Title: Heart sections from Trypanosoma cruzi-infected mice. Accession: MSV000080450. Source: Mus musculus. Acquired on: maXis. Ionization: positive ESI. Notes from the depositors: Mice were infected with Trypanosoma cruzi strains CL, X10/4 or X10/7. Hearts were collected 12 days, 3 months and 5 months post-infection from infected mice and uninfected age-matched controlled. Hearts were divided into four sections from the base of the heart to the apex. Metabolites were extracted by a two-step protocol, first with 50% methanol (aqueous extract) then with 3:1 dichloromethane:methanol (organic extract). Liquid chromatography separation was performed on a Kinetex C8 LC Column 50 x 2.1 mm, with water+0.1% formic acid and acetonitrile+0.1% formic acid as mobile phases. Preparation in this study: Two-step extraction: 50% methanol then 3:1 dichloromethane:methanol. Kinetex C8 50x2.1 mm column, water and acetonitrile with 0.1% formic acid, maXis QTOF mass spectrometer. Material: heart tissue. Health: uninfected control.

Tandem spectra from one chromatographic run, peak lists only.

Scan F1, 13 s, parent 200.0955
strong (>30%): 90.9467 125.9635 153.9545
medium (5-30%): 84.9605 89.9376 100.9409 101.9501 105.9357 107.9519 108.9585 114.9573 117.9182 117.9424 118.9212 123.9491 124.9697 126.9698 128.9522 131.9773 133.9765 135.9435 152.9627 158.9595 163.1093 176.9778 177.9636

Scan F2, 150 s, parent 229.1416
strong (>30%): 229.1422
medium (5-30%): 97.0658 107.0857 109.0641 124.0894 134.0607 135.0790 146.9692 153.0650 155.9879 157.0670 172.0768 193.1220

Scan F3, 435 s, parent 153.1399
strong (>30%): 153.1419
medium (5-30%): 96.0805 98.0806 110.0815 123.0813 125.1073 138.1115

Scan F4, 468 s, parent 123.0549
strong (>30%): 80.0493 123.0535
medium (5-30%): 83.0574 96.0459 108.0680

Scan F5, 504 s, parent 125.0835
strong (>30%): 83.0604 107.0612
medium (5-30%): 81.0525 109.0425 125.0826

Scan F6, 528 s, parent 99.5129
strong (>30%): 88.0032 97.0105
medium (5-30%): 92.9428 98.0061

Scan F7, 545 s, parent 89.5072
strong (>30%): 87.0061
medium (5-30%): 74.9371 75.4962 84.5056 87.1164

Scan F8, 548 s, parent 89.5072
strong (>30%): 84.5010 87.0043
medium (5-30%): 75.4951 76.5156 86.8353 87.5061
